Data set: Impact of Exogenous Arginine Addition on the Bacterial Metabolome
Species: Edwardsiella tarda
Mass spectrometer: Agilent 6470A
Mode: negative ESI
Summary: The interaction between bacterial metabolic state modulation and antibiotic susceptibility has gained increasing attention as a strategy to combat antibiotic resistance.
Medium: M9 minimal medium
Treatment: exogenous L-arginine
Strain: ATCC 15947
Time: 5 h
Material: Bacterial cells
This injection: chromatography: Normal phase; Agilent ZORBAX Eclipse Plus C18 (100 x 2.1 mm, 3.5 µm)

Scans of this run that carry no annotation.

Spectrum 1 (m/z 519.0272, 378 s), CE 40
134.046, 100
314.986, 53
78.958, 37
218.221, 30
519.019, 29
334.989, 25
248.096, 24
354.999, 24
218.193, 16
375.004, 16
395.008, 14
264.989, 14
211.001, 14
96.968, 8
458.996, 7
499.011, 7
179.027, 7
107.035, 6
418.995, 6
438.993, 6
250.992, 6
286.994, 6

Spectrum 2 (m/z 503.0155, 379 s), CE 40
218.215, 100
267.233, 77
290.984, 69
268.983, 61
338.989, 58
435.251, 54
288.990, 51
218.179, 51
326.988, 49
483.006, 48
252.989, 45
318.979, 44
112.984, 44
462.994, 43
264.989, 41
422.991, 41
92.995, 40
216.990, 40
302.989, 40
190.994, 39
298.994, 39
164.995, 39

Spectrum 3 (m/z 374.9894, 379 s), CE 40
374.988, 100
314.983, 55
354.980, 44
144.991, 40
334.989, 34
102.956, 29
240.989, 28
68.995, 26
112.984, 22
92.995, 21
268.982, 20
266.983, 19
306.976, 18
274.992, 17
178.992, 15
264.987, 14
295.005, 14
154.991, 14
226.992, 13
204.989, 13
278.985, 13
228.988, 12

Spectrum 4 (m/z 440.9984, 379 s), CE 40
316.982, 100
441.001, 80
266.986, 68
237.110, 36
336.990, 36
400.994, 32
420.991, 30
340.989, 24
314.989, 23
352.987, 23
312.990, 22
380.989, 20
305.098, 20
356.996, 20
264.990, 19
116.995, 18
276.989, 17
292.983, 16
360.994, 15
228.989, 14
92.995, 12
209.002, 12

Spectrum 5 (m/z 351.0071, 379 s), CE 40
290.984, 100
310.993, 62
330.990, 42
216.989, 30
247.000, 27
178.992, 27
302.986, 23
240.988, 22
244.983, 21
226.992, 19
214.992, 16
271.000, 16
250.993, 16
264.989, 15
242.986, 14
262.993, 14
266.981, 14
206.987, 14
147.044, 12
282.982, 12
202.993, 11
198.999, 11

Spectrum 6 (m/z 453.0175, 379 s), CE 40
112.984, 100
248.960, 34
240.988, 22
180.972, 20
328.981, 14
432.996, 14
392.989, 12
412.992, 12
219.924, 11
288.992, 11
278.987, 10
285.207, 10
372.994, 9
308.996, 9
352.983, 9
348.992, 8
304.986, 8
260.996, 8
268.984, 8
92.995, 7
219.898, 6
306.981, 6

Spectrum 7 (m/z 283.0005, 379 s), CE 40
216.989, 100
262.991, 86
242.983, 68
214.992, 57
194.987, 57
166.992, 48
202.993, 40
222.999, 40
254.984, 37
222.981, 36
178.992, 33
116.995, 31
235.000, 27
128.994, 21
243.009, 20
147.044, 20
92.995, 19
198.999, 18
220.057, 17
132.990, 13
219.005, 13
156.990, 12

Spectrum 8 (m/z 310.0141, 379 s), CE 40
221.027, 100
264.158, 67
265.017, 50
174.955, 45
242.176, 43
103.919, 37
290.983, 30
310.016, 28
146.960, 24
266.024, 22
104.927, 19
225.149, 13
271.005, 11
250.994, 11
181.159, 9
236.986, 8
202.992, 8
240.989, 8
151.940, 7
222.030, 6
143.107, 6
289.993, 6

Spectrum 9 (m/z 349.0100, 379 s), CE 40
328.987, 100
288.988, 71
240.988, 64
268.981, 57
308.995, 54
252.988, 33
219.176, 31
264.989, 25
216.989, 24
280.986, 21
244.982, 20
205.008, 18
300.986, 18
185.002, 17
202.992, 17
116.995, 16
260.997, 14
92.995, 14
248.997, 12
278.987, 11
178.992, 11
238.992, 11

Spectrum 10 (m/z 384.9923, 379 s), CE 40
112.984, 100
187.133, 28
384.998, 28
240.989, 24
59.013, 23
324.989, 17
364.989, 17
344.988, 14
248.960, 14
180.972, 14
260.995, 14
278.985, 13
281.003, 12
276.988, 11
188.136, 9
216.989, 9
304.987, 9
316.987, 8
256.979, 8
264.987, 7
228.987, 7
266.986, 6

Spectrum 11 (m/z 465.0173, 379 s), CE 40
296.268, 100
295.264, 27
252.989, 17
300.991, 15
297.270, 15
320.997, 12
219.189, 11
267.234, 10
280.985, 10
341.005, 10
272.995, 7
78.958, 6
361.007, 6
404.993, 6
424.999, 5
445.003, 5
384.991, 5
290.987, 4
364.986, 4
185.021, 4
241.010, 4
288.990, 4

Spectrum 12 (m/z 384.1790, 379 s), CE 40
187.133, 100
59.013, 75
384.180, 52
112.984, 45
368.071, 28
78.958, 22
196.037, 17
369.078, 9
240.988, 9
214.049, 7
364.981, 7
140.011, 7
260.996, 7
278.986, 7
324.991, 6
248.961, 6
344.981, 6
180.973, 5
216.989, 4
363.993, 4
276.989, 4
281.000, 4

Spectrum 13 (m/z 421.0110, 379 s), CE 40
253.217, 100
340.980, 48
400.995, 38
380.993, 32
152.995, 28
228.989, 27
360.989, 27
316.979, 25
264.989, 25
219.904, 23
296.994, 20
276.986, 20
292.980, 19
256.984, 18
266.987, 17
92.995, 17
352.987, 17
290.987, 17
312.992, 16
78.958, 16
96.959, 16
248.996, 14

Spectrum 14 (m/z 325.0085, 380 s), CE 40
304.986, 100
264.988, 83
284.996, 44
216.989, 30
256.982, 29
244.980, 22
228.988, 18
190.992, 15
178.992, 15
68.995, 13
214.993, 13
92.995, 10
240.988, 9
276.987, 9
245.005, 9
142.992, 8
218.987, 8
224.996, 7
192.988, 7
140.994, 7
197.002, 7
254.986, 6

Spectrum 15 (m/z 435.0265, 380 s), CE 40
267.233, 100
290.983, 37
240.989, 22
310.991, 19
374.986, 16
414.992, 16
394.985, 15
326.983, 14
330.999, 13
354.988, 13
266.988, 12
334.993, 10
250.994, 9
314.988, 9
271.000, 9
268.984, 9
202.993, 9
216.989, 9
78.958, 9
116.995, 9
223.000, 8
328.985, 8

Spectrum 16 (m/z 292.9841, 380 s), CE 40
252.987, 100
272.998, 96
92.995, 40
233.006, 33
244.982, 32
178.992, 28
242.985, 26
216.989, 26
232.983, 19
212.997, 18
204.989, 18
218.151, 17
185.002, 16
206.987, 16
140.995, 15
264.989, 14
116.995, 14
68.994, 13
224.995, 12
249.091, 12
166.991, 11
222.998, 10

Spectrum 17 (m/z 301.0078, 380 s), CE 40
240.988, 100
280.985, 57
232.982, 50
260.997, 48
252.989, 42
116.995, 35
260.976, 29
216.988, 27
194.987, 26
166.992, 25
204.989, 23
78.958, 21
282.995, 20
214.992, 14
221.002, 12
164.995, 12
164.927, 11
144.989, 11
185.002, 11
212.996, 10
132.989, 9
128.995, 9

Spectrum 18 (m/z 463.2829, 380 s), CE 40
295.264, 100
463.283, 16
296.268, 5
185.021, 3
78.958, 3
110.984, 2

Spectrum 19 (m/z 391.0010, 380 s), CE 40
266.986, 100
286.992, 51
330.977, 31
350.984, 31
216.989, 30
302.984, 26
370.989, 25
306.999, 20
262.992, 14
290.983, 13
264.988, 12
214.992, 10
116.995, 9
219.102, 9
310.993, 9
304.986, 8
242.987, 8
283.002, 7
322.991, 7
178.992, 6
252.990, 6
226.992, 6

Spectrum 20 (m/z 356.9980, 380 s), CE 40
316.981, 100
356.998, 93
336.988, 75
266.986, 73
268.983, 42
276.989, 35
240.988, 35
296.994, 32
116.995, 23
92.994, 22
288.988, 20
204.989, 20
68.995, 18
154.992, 17
202.993, 17
112.984, 15
132.989, 14
290.986, 13
252.987, 13
218.987, 13
120.990, 12
232.982, 12

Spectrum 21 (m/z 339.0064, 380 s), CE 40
278.984, 100
298.992, 73
290.985, 43
318.991, 42
254.984, 30
143.107, 28
92.994, 26
250.992, 21
116.994, 19
202.993, 18
230.985, 17
228.989, 16
259.002, 16
204.989, 15
232.983, 14
248.996, 14
238.993, 13
96.959, 13
222.999, 13
154.991, 12
182.987, 11
271.001, 11

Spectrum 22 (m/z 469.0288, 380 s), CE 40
264.989, 100
284.996, 67
305.002, 65
325.008, 52
219.247, 35
345.019, 30
278.986, 30
266.986, 18
388.990, 15
449.006, 14
316.984, 14
428.990, 13
344.976, 13
92.995, 12
228.989, 11
408.999, 11
234.999, 10
302.987, 10
368.990, 10
365.025, 10
214.993, 10
300.990, 9

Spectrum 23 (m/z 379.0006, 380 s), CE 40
174.955, 100
378.998, 71
290.985, 48
318.978, 47
146.960, 46
338.984, 45
358.991, 37
112.985, 32
242.943, 20
68.994, 20
298.993, 19
252.988, 17
250.992, 17
240.989, 15
278.991, 13
202.992, 13
268.985, 9
214.993, 9
270.999, 9
265.163, 8
259.000, 8
178.992, 7

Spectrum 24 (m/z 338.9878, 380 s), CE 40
278.984, 100
298.992, 76
338.992, 74
318.985, 44
290.985, 43
254.985, 34
250.992, 25
92.995, 24
143.107, 23
116.995, 21
202.992, 20
230.985, 17
232.983, 16
204.989, 16
259.002, 16
238.992, 15
228.989, 14
96.959, 14
154.991, 14
252.988, 13
182.987, 12
170.987, 12

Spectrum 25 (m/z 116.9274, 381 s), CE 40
116.928, 100
99.925, 19
100.925, 2

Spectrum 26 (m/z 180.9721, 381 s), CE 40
112.984, 100
161.001, 7
140.995, 5
68.994, 5
160.985, 5
132.990, 4
92.919, 3
136.983, 2

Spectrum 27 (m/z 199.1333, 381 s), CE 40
199.133, 100
115.919, 21
178.992, 13
130.943, 8
132.989, 5
100.932, 4
181.122, 2
116.919, 1
74.024, 1
92.994, 1
128.994, 1
170.986, 1
104.995, 1
155.143, 1
159.005, 1
108.990, 1
99.007, 1
153.127, 1
131.943, 1
158.987, 1
142.992, 1
155.107, 1

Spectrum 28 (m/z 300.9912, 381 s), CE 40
300.993, 100
240.988, 78
280.985, 46
261.002, 40
232.983, 40
252.988, 37
281.005, 33
116.995, 29
260.977, 26
204.989, 22
166.992, 19
216.989, 18
194.987, 17
282.995, 16
78.958, 15
221.004, 13
214.992, 12
212.996, 9
164.995, 9
200.998, 9
164.927, 9
272.996, 8

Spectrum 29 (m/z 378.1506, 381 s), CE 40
112.984, 100
264.158, 61
174.955, 47
242.176, 25
290.985, 20
146.960, 20
318.977, 19
310.016, 18
338.984, 16
358.990, 15
221.026, 15
310.163, 12
265.017, 9
68.994, 9
252.989, 8
103.919, 7
240.989, 7
250.993, 7
242.942, 7
214.992, 7
181.159, 7
317.987, 6

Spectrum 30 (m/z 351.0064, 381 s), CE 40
290.984, 100
310.993, 51
330.990, 50
216.988, 28
302.985, 25
246.999, 23
240.989, 21
178.992, 20
244.983, 18
262.993, 18
250.993, 17
219.140, 17
214.992, 17
226.993, 16
266.981, 15
264.988, 14
271.001, 14
282.981, 12
242.985, 12
206.987, 11
194.987, 10
234.998, 9

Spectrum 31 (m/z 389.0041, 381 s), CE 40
328.981, 100
348.989, 66
368.993, 55
252.988, 46
219.030, 40
288.986, 39
280.982, 38
300.987, 37
264.988, 36
216.988, 35
308.994, 28
340.982, 25
92.994, 24
214.992, 23
68.994, 23
173.002, 21
240.989, 20
244.984, 19
284.996, 19
272.996, 19
178.991, 18
304.983, 18

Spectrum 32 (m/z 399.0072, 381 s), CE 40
290.985, 100
338.984, 93
318.978, 86
378.990, 77
358.993, 66
298.994, 48
252.989, 43
255.007, 42
218.234, 42
234.999, 40
214.992, 32
266.984, 31
302.985, 29
210.999, 27
250.994, 26
268.985, 25
78.958, 25
190.992, 25
314.990, 24
178.992, 23
216.989, 22
202.993, 22

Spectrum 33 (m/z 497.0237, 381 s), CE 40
264.989, 100
312.989, 74
332.996, 67
292.983, 64
218.240, 45
284.996, 43
373.007, 41
353.001, 40
305.003, 34
247.000, 34
416.994, 33
253.009, 28
240.989, 26
396.990, 23
328.985, 23
302.986, 23
436.994, 22
218.203, 22
477.003, 21
300.991, 21
92.994, 20
273.017, 20

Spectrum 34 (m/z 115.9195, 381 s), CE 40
115.920, 100
99.925, 53
100.925, 1

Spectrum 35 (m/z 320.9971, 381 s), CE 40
320.996, 100
300.987, 82
240.988, 81
252.989, 68
260.998, 63
216.989, 55
280.985, 50
254.986, 45
116.927, 38
281.006, 36
236.995, 34
204.989, 31
92.994, 26
272.997, 26
232.980, 22
212.996, 20
166.992, 19
233.007, 18
116.995, 18
214.992, 15
194.987, 14
221.003, 13

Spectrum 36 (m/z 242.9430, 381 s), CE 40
225.149, 100
181.159, 69
226.153, 23
224.165, 16
182.162, 14
174.955, 8
146.960, 6
198.186, 4
202.992, 2

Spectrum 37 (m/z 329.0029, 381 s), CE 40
288.989, 100
240.989, 98
268.983, 94
308.996, 76
90.932, 27
202.992, 19
260.999, 17
146.922, 17
192.929, 15
216.989, 13
248.997, 13
242.986, 12
221.001, 11
252.989, 11
68.994, 10
178.992, 10
218.987, 10
92.994, 10
228.989, 10
200.996, 9
192.989, 9
244.983, 9

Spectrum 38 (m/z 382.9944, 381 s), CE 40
382.998, 100
302.984, 74
362.993, 58
322.991, 58
342.984, 51
238.993, 28
256.983, 27
258.999, 26
228.988, 23
314.983, 23
190.992, 21
226.993, 17
266.984, 16
283.000, 16
294.984, 16
187.133, 16
278.985, 15
262.992, 15
274.993, 14
247.000, 14
218.988, 14
279.010, 14

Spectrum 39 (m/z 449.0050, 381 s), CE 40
449.004, 100
264.988, 94
305.003, 60
284.995, 55
408.991, 52
428.993, 51
388.989, 48
240.989, 46
228.988, 42
302.984, 42
348.991, 42
340.984, 37
260.996, 34
325.004, 34
300.990, 32
278.987, 29
368.984, 29
290.989, 27
320.991, 26
252.989, 25
216.988, 21
281.249, 21

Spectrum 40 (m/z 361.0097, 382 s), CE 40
300.989, 100
252.989, 84
340.989, 77
320.996, 70
280.981, 65
272.996, 41
290.983, 23
68.994, 23
264.989, 20
292.987, 18
344.960, 16
254.987, 15
214.992, 14
92.995, 14
228.990, 14
112.985, 13
216.989, 13
204.989, 12
176.996, 12
178.992, 12
294.981, 11
233.003, 11

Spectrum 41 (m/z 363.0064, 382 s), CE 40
302.984, 100
322.992, 82
342.988, 55
283.000, 27
256.983, 25
314.984, 21
266.985, 20
228.989, 20
214.992, 19
262.992, 18
274.992, 18
220.131, 16
252.988, 15
190.992, 14
158.977, 14
226.992, 13
238.992, 12
178.991, 12
294.980, 12
234.998, 11
218.986, 11
246.998, 10

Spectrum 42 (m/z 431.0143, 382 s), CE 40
390.990, 100
410.992, 84
302.985, 80
350.984, 79
330.977, 68
247.001, 62
370.990, 61
240.987, 56
278.984, 56
306.983, 52
287.010, 52
326.989, 44
226.992, 41
267.007, 40
264.990, 40
116.995, 39
228.989, 38
342.987, 38
222.999, 37
78.958, 34
274.994, 34
178.992, 34

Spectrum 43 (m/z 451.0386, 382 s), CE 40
306.982, 100
246.999, 80
278.984, 77
267.007, 71
326.988, 68
287.013, 67
346.992, 66
240.989, 66
307.018, 58
410.987, 46
430.987, 43
390.987, 41
218.927, 39
226.993, 38
350.990, 35
218.900, 34
327.025, 32
228.989, 28
418.964, 27
302.989, 27
342.983, 26
298.994, 26

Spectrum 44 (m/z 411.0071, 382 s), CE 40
302.985, 100
350.985, 92
330.978, 85
370.994, 84
390.986, 72
264.988, 63
206.898, 60
220.148, 57
310.994, 40
266.988, 37
274.886, 33
242.987, 32
214.993, 32
290.991, 30
226.992, 29
238.993, 27
262.994, 24
216.989, 24
112.984, 23
314.987, 23
92.994, 23
252.989, 23

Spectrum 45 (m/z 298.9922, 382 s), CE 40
278.984, 100
298.992, 98
79.956, 51
238.993, 34
259.002, 27
98.954, 19
190.992, 18
218.987, 17
116.994, 16
232.984, 16
250.993, 11
228.988, 11
204.989, 10
282.995, 10
210.998, 10
92.995, 8
230.983, 8
202.991, 8
166.992, 8
242.176, 7
254.984, 7
214.992, 6

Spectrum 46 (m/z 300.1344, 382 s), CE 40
242.176, 100
300.135, 94
240.988, 81
264.158, 49
261.001, 46
280.986, 46
232.982, 45
252.988, 42
281.005, 38
116.995, 32
254.988, 31
279.986, 26
225.149, 25
166.991, 23
260.977, 23
216.989, 22
204.989, 21
194.987, 19
181.159, 18
221.002, 12
79.956, 12
231.931, 12

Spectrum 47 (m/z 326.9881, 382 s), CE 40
326.991, 100
242.986, 82
306.984, 57
266.989, 38
278.984, 30
240.989, 30
247.001, 26
286.989, 24
218.986, 19
238.992, 18
226.991, 16
92.994, 16
190.992, 16
61.987, 14
259.001, 14
102.948, 11
146.938, 11
262.993, 10
116.995, 9
276.990, 8
190.928, 8
192.989, 7

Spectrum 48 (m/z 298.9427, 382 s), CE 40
298.944, 100
278.983, 41
79.956, 19
238.993, 13
259.001, 10
218.987, 8
98.955, 7
190.992, 7
116.995, 6
232.984, 6
250.992, 5
204.989, 5
228.989, 4
219.196, 4
210.999, 4
202.992, 4
78.958, 4
282.995, 3
92.994, 3
166.992, 3
242.176, 2
182.987, 2

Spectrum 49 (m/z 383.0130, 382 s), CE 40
302.984, 100
322.992, 89
362.993, 81
342.980, 70
238.993, 44
256.983, 41
314.984, 38
228.989, 36
259.001, 34
266.985, 33
282.998, 28
190.992, 28
274.993, 27
262.992, 25
252.988, 24
278.986, 24
211.000, 23
294.982, 23
246.999, 23
218.987, 20
226.993, 20
254.987, 18

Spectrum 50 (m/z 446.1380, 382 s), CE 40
112.984, 100
264.158, 51
174.956, 25
242.175, 17
310.162, 11
262.993, 11
283.000, 11
180.972, 10
290.987, 9
298.992, 9
146.960, 9
242.944, 9
318.984, 9
366.987, 8
310.014, 8
221.026, 7
242.987, 7
332.144, 7
386.995, 7
225.149, 6
234.998, 6
181.159, 6

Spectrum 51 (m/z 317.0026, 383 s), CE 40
112.984, 100
276.989, 19
256.983, 18
296.997, 17
249.111, 14
266.986, 12
228.988, 12
180.972, 10
248.998, 5
190.992, 5
268.981, 4
116.994, 4
240.989, 4
219.229, 3
223.131, 3
132.990, 3
108.989, 3
140.995, 3
92.994, 2
232.984, 2
247.000, 2
178.992, 2

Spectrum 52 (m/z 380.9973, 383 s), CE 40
380.994, 100
340.980, 74
300.988, 49
360.992, 49
320.995, 40
252.988, 36
280.981, 31
290.985, 23
228.989, 23
264.989, 22
276.988, 18
292.982, 17
272.998, 17
266.986, 16
256.981, 15
294.981, 14
312.991, 12
178.992, 12
216.989, 12
233.003, 11
214.992, 10
92.994, 10

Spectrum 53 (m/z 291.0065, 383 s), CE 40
250.993, 100
204.989, 90
270.981, 77
202.992, 64
240.988, 50
271.004, 49
230.986, 48
186.998, 44
154.991, 43
223.000, 39
242.984, 31
166.992, 27
207.005, 24
116.995, 17
92.995, 16
220.984, 14
164.995, 14
108.990, 13
182.986, 13
192.989, 13
178.991, 11
214.993, 10

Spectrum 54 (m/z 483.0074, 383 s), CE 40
418.959, 100
290.985, 36
318.982, 30
279.007, 24
338.982, 23
436.969, 22
270.922, 21
258.999, 18
285.207, 18
358.988, 17
299.011, 16
379.001, 15
252.990, 14
238.992, 12
319.019, 11
339.024, 11
240.989, 10
402.929, 9
78.958, 9
272.997, 9
463.008, 8
267.199, 8

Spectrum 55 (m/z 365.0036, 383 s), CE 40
324.988, 100
264.988, 87
344.985, 82
278.985, 81
304.987, 79
276.988, 72
285.000, 56
228.989, 50
316.981, 49
240.987, 49
256.980, 45
266.985, 42
297.146, 39
78.958, 36
190.993, 36
296.997, 33
238.993, 29
260.995, 28
216.988, 26
218.987, 25
281.001, 25
140.995, 22

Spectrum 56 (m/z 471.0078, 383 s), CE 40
471.004, 100
218.057, 97
390.989, 41
451.001, 41
410.992, 39
430.997, 38
115.920, 37
130.943, 36
218.030, 35
306.983, 34
350.990, 32
228.989, 26
278.985, 26
314.986, 26
240.991, 25
274.993, 25
342.980, 24
68.995, 24
266.987, 21
370.990, 21
216.990, 21
154.992, 20

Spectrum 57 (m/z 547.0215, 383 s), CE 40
314.984, 100
342.977, 72
362.989, 58
382.994, 52
323.012, 44
423.007, 39
402.997, 38
276.990, 37
282.998, 36
78.958, 35
264.988, 30
527.014, 27
262.993, 27
292.985, 24
303.001, 23
487.002, 22
92.994, 20
378.982, 20
375.005, 20
216.988, 19
206.896, 19
477.147, 17

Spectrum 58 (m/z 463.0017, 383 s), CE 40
295.264, 100
135.044, 4
78.958, 3
185.021, 2
110.984, 2

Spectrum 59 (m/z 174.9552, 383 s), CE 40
146.960, 100
118.965, 37
174.955, 14
160.976, 6
154.992, 4
116.928, 4

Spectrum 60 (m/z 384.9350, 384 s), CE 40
112.984, 100
364.982, 20
240.989, 19
278.984, 19
324.989, 18
344.983, 16
276.988, 13
249.111, 13
248.961, 13
281.003, 12
260.997, 12
304.987, 11
228.988, 10
180.972, 10
316.980, 10
216.990, 8
317.098, 8
59.013, 6
264.991, 6
266.987, 6
190.992, 5
256.984, 5

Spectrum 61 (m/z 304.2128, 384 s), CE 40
264.988, 100
216.989, 57
284.996, 55
244.982, 53
178.992, 35
174.955, 20
256.983, 20
283.981, 14
146.960, 14
214.992, 12
228.989, 10
197.002, 10
224.997, 10
68.995, 9
126.904, 9
92.995, 9
194.987, 8
276.990, 8
236.127, 7
166.992, 6
116.994, 6
218.987, 6

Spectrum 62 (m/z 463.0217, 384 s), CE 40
295.264, 100
135.044, 3
185.021, 3
78.958, 3
110.984, 2
296.267, 2

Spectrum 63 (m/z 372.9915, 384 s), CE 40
228.989, 100
248.995, 86
352.982, 63
312.988, 63
269.003, 60
292.982, 56
332.995, 53
266.986, 51
264.988, 49
216.988, 33
178.992, 23
304.981, 20
289.013, 20
240.988, 18
284.998, 18
242.985, 17
232.109, 15
218.767, 14
244.983, 14
226.993, 13
357.014, 13
302.986, 12
